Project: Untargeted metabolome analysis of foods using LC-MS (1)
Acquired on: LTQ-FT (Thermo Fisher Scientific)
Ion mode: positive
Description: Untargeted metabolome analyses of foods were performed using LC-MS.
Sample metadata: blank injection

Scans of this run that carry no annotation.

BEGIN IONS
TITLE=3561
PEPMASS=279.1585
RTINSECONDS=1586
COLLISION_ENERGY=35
149.039 18
165.189 2
166.836 13
200.817 2
204.827 100
221.183 5
233.132 6
235.132 2
243.300 4
250.964 2
255.952 3
261.190 8
END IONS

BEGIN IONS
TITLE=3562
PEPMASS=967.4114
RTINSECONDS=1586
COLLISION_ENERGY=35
533.821 19
841.047 100
END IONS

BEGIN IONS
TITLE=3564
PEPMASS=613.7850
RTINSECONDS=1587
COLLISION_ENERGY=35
286.871 12
395.129 14
455.197 23
473.495 16
551.845 28
554.066 21
563.081 22
577.778 14
584.712 26
593.539 100
END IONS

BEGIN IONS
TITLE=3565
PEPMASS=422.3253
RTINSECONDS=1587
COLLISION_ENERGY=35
191.007 2
263.764 6
278.707 8
315.344 6
380.943 21
387.807 9
391.144 100
404.272 10
405.384 17
408.067 11
END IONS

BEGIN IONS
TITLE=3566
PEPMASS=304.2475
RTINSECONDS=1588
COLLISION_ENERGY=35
198.935 14
206.114 5
242.038 3
245.142 2
255.146 4
262.921 90
263.973 27
274.302 2
276.273 7
280.742 12
283.742 3
286.305 36
286.996 100
END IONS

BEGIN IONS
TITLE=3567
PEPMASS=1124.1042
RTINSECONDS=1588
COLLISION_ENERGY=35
326.524 100
970.760 82
1080.382 30
END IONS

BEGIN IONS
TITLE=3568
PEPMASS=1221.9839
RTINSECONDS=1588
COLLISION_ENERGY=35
358.954 4
454.684 2
654.255 7
666.118 7
667.001 3
673.959 4
678.004 3
746.934 2
778.005 6
779.251 6
866.043 11
867.131 3
878.223 14
879.260 13
890.148 23
977.916 15
978.949 6
990.107 63
991.014 9
1070.032 4
1090.198 100
1091.122 12
END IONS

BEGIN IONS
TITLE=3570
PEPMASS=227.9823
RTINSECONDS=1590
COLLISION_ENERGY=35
186.925 100
END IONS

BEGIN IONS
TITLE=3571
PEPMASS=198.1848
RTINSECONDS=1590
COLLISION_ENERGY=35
66.917 9
68.984 32
70.930 11
81.002 23
83.049 89
85.879 11
92.975 25
94.928 20
96.933 63
99.926 29
107.043 52
108.867 9
111.092 21
114.006 26
120.973 45
124.001 14
125.054 19
128.054 18
138.928 9
156.808 100
163.024 22
180.034 55
END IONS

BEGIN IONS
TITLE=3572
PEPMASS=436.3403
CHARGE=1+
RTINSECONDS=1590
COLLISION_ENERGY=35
260.797 3
287.037 4
339.067 4
348.872 2
375.719 2
389.937 2
391.058 100
394.035 5
394.908 4
400.230 5
407.845 6
412.214 2
419.093 13
END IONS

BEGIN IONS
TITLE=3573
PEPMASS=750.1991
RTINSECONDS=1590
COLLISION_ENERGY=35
555.081 48
707.959 95
713.633 100
731.725 46
END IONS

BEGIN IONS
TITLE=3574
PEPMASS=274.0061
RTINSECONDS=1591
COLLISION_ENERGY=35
233.085 100
END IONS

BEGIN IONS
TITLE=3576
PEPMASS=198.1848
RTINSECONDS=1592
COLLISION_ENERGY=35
66.893 22
68.899 30
84.111 13
85.941 32
92.979 14
95.070 73
97.035 61
100.131 32
107.029 75
110.900 85
113.892 32
121.029 100
123.016 11
124.837 53
128.080 50
135.154 41
139.181 7
163.060 9
180.091 90
END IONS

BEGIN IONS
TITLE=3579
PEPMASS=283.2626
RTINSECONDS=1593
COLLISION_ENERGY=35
88.890 5
109.022 10
121.068 9
123.072 12
132.918 3
135.095 8
149.106 14
154.855 4
165.096 9
177.105 11
184.990 5
205.120 5
208.929 3
213.263 12
227.258 4
237.040 6
241.213 22
241.989 11
247.224 20
255.287 7
265.268 100
276.947 4
END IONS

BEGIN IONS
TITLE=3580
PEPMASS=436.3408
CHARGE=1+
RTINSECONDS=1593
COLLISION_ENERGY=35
391.161 100
394.963 6
400.993 5
418.943 30
END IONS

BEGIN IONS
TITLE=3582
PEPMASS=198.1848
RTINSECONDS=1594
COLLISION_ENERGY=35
68.930 39
72.042 20
73.999 22
81.004 9
84.976 20
86.000 27
90.927 37
92.935 43
95.124 22
100.119 7
107.047 41
109.096 29
110.913 100
113.932 36
121.085 29
124.981 57
128.035 14
141.917 13
151.896 13
156.057 18
157.052 82
END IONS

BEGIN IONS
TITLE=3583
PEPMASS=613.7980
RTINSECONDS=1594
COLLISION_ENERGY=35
243.104 38
308.795 61
427.229 43
434.180 58
455.215 82
568.090 44
572.974 100
END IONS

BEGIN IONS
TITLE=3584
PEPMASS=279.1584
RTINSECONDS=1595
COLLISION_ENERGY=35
148.979 4
167.001 9
204.886 100
219.270 3
233.137 3
237.107 4
238.015 4
251.076 5
260.169 2
261.161 18
END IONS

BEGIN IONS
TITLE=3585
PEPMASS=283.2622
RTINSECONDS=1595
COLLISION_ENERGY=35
94.945 9
96.961 4
101.065 6
123.148 9
132.978 10
135.143 30
149.077 13
151.177 8
165.150 9
167.063 7
177.022 21
184.900 11
212.237 5
238.857 3
241.091 26
242.089 20
243.194 5
255.058 14
260.101 4
265.217 100
271.022 11
274.129 6
END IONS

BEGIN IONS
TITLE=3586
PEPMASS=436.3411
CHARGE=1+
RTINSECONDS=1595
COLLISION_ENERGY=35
260.166 5
347.784 8
391.127 100
395.427 27
399.730 5
419.223 9
425.808 7
427.197 39
END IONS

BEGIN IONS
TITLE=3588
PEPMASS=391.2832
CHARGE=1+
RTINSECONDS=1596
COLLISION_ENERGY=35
149.119 100
150.067 79
166.993 79
167.932 6
260.980 43
261.915 11
276.138 17
279.023 37
279.988 72
332.031 3
336.709 12
345.915 20
351.163 16
351.991 3
356.036 4
362.027 12
364.888 13
374.174 24
374.806 6
376.937 6
END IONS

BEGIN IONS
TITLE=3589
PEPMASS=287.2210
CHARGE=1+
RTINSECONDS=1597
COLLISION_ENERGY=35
125.010 33
161.063 53
163.129 24
174.934 38
177.122 24
187.136 31
204.987 63
207.089 13
221.099 23
222.912 77
225.121 30
227.076 8
231.105 10
242.965 22
244.061 17
245.970 44
258.991 100
269.031 75
270.222 27
278.117 26
END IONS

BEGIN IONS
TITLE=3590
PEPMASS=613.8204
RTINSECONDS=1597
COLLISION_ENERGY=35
456.980 30
499.523 40
559.344 32
567.715 100
571.002 46
571.709 58
596.194 59
END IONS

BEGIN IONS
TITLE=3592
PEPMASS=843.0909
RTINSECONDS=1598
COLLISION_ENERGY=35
266.134 20
404.791 39
607.076 95
804.809 62
819.148 100
824.958 27
825.855 48
END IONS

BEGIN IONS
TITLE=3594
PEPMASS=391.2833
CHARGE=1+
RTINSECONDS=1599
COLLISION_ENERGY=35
120.952 14
148.927 100
150.026 58
167.009 25
168.086 35
213.825 8
219.169 3
235.099 7
278.986 22
279.902 66
280.712 15
307.126 5
324.195 11
346.135 27
347.027 6
348.404 27
350.939 20
361.272 3
374.033 3
375.268 4
END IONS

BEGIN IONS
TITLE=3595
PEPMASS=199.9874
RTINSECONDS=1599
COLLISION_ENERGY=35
158.851 100
END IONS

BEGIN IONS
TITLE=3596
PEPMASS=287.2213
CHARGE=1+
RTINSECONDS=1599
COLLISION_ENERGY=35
125.050 3
146.874 2
152.963 4
174.086 2
177.059 3
181.006 8
199.046 11
203.249 2
211.267 11
215.038 5
224.957 41
231.210 3
240.981 7
242.284 20
245.859 28
251.124 5
259.070 4
259.762 2
267.280 5
269.186 100
END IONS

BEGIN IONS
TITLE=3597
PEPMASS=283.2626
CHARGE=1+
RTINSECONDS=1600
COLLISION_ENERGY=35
95.009 5
109.145 8
111.014 3
120.944 3
135.026 10
137.151 3
150.857 4
166.895 3
176.915 15
183.048 3
199.085 4
213.079 7
241.175 16
242.019 13
247.274 24
262.915 5
265.332 100
266.971 6
END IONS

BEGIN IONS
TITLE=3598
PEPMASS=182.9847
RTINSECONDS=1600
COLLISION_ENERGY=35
141.852 100
159.806 2
END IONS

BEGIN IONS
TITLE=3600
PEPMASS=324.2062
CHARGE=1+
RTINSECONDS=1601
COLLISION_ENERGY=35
212.103 3
268.140 100
END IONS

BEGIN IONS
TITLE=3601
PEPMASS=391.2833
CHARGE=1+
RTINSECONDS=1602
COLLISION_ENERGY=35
148.930 100
150.053 96
166.920 50
167.968 29
261.186 12
261.914 7
278.907 26
280.016 81
289.281 3
300.672 5
311.720 3
351.083 10
356.269 7
363.204 4
374.349 18
END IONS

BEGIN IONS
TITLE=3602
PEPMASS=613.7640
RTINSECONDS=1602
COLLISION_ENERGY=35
195.084 68
251.196 59
374.286 59
528.333 74
553.432 67
568.082 82
570.071 100
END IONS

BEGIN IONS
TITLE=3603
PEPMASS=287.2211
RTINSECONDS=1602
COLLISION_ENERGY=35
99.965 8
110.991 19
122.864 3
131.143 4
155.127 7
161.052 5
174.789 20
191.113 3
199.166 33
205.026 23
210.954 13
213.079 9
216.850 10
222.880 14
225.036 23
227.040 7
243.106 7
244.045 11
246.118 21
269.059 100
269.952 4
271.180 13
END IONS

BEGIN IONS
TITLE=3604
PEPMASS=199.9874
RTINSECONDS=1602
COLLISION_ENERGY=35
158.845 100
182.229 3
END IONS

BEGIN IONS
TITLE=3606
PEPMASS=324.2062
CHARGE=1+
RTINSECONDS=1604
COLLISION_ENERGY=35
212.097 3
268.212 100
END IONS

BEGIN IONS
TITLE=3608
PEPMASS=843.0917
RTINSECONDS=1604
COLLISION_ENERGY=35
307.527 84
786.883 100
END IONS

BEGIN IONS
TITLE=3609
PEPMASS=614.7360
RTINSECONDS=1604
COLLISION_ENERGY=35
242.895 51
353.399 57
371.343 88
397.159 23
568.190 36
568.854 55
572.648 61
596.863 100
END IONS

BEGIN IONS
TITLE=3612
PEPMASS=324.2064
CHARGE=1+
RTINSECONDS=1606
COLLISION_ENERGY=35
212.201 5
268.183 100
END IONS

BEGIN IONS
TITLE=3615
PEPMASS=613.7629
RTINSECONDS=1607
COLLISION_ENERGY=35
265.097 53
309.324 10
405.009 19
455.368 46
534.073 24
541.910 13
550.852 21
555.525 20
560.632 25
567.869 16
572.908 31
577.932 100
586.367 87
END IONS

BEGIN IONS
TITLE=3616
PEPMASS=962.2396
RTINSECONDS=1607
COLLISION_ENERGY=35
292.291 100
END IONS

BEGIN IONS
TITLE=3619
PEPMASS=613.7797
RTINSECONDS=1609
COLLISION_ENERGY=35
397.071 99
526.743 14
567.704 15
595.185 100
598.821 16
602.177 42
END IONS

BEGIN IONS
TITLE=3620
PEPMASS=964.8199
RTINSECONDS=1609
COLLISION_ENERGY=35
874.920 35
944.950 100
END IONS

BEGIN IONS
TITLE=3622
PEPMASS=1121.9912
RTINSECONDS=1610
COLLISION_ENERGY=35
454.064 10
554.099 13
566.212 5
656.046 9
664.330 5
666.262 2
765.989 11
768.271 6
778.189 24
779.165 10
789.981 4
877.909 29
879.263 23
890.225 53
891.146 4
970.490 20
990.087 100
991.366 19
1054.709 12
1075.524 4
END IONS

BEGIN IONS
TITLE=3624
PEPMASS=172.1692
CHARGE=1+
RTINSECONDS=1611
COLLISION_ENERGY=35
89.796 2
130.861 100
142.739 2
154.041 23
END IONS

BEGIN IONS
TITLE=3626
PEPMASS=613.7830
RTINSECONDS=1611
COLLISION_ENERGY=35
258.183 16
309.229 10
473.254 10
552.247 35
590.634 17
595.201 100
596.874 49
END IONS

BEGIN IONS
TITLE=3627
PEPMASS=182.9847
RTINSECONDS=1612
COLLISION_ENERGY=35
127.066 11
137.130 19
147.073 29
159.850 100
164.989 84
END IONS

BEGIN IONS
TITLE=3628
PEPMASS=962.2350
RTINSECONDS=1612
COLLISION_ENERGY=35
799.722 100
819.833 38
END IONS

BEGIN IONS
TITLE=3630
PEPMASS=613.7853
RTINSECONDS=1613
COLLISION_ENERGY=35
353.216 100
359.324 48
455.464 86
473.042 29
500.692 85
527.020 30
558.663 21
567.246 41
575.896 48
577.303 47
594.207 44
595.571 91
596.486 59
604.836 34
606.388 34
END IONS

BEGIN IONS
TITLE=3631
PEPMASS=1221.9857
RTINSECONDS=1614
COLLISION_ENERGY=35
597.258 2
667.039 4
766.115 15
767.893 5
777.814 13
878.199 34
879.262 8
890.073 10
891.088 3
958.320 4
978.077 23
978.864 6
990.073 45
990.993 3
1069.943 14
1090.110 100
1091.219 19
1200.874 5
END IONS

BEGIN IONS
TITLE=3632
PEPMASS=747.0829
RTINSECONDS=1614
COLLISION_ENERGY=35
506.847 41
704.770 68
728.349 100
729.540 90
END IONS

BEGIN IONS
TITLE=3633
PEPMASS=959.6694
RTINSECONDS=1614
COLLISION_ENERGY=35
896.623 68
923.308 100
END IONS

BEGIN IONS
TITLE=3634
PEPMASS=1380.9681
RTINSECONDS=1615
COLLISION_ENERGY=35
1122.420 100
1310.708 67
END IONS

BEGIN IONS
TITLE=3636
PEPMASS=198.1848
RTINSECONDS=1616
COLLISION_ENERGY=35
67.082 14
68.980 46
71.980 15
80.950 24
82.954 58
85.964 17
92.975 53
94.945 36
97.017 100
100.019 24
106.906 36
110.901 55
112.964 10
113.935 26
120.996 57
125.102 33
128.039 14
134.936 14
156.182 29
157.024 63
163.143 40
180.123 51
END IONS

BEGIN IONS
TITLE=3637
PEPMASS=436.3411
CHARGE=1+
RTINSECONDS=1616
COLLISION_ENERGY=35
391.222 100
417.841 10
419.074 3
END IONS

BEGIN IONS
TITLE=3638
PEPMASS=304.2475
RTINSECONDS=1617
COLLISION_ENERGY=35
175.838 7
183.193 25
199.133 42
262.190 12
262.883 48
263.917 8
276.967 10
283.777 70
285.952 100
286.721 76
END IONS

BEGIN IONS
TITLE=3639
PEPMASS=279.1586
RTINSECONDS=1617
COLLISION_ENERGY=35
149.040 16
166.902 18
187.162 3
204.767 100
220.048 2
221.134 5
232.886 3
235.264 3
237.874 13
243.033 4
261.080 16
END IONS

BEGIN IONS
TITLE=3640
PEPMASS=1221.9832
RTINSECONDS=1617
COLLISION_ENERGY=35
510.997 4
513.928 4
542.982 3
666.351 4
679.105 3
736.431 2
775.997 3
778.069 17
877.891 13
879.060 2
890.252 3
891.214 5
970.008 4
978.122 16
979.200 9
990.186 47
991.215 7
1070.067 7
1090.091 100
1091.242 25
END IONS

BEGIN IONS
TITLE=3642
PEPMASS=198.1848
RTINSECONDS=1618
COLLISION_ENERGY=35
68.887 17
72.049 13
80.952 32
82.946 38
86.066 19
92.976 27
94.982 51
96.927 65
99.946 34
107.097 66
109.078 8
111.021 38
113.922 26
121.015 60
123.102 15
124.023 19
128.053 17
142.014 12
156.808 100
162.907 7
180.109 42
181.070 7
END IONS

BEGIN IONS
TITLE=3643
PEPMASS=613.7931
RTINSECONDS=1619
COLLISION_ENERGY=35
221.139 18
243.192 39
285.002 40
363.937 85
413.116 25
518.074 66
533.874 34
551.094 100
567.452 56
570.175 34
572.986 15
577.909 61
593.269 43
595.800 17
596.525 68
END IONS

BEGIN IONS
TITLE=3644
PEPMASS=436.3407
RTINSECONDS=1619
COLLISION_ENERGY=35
278.939 7
391.170 100
392.481 7
394.926 4
419.255 6
END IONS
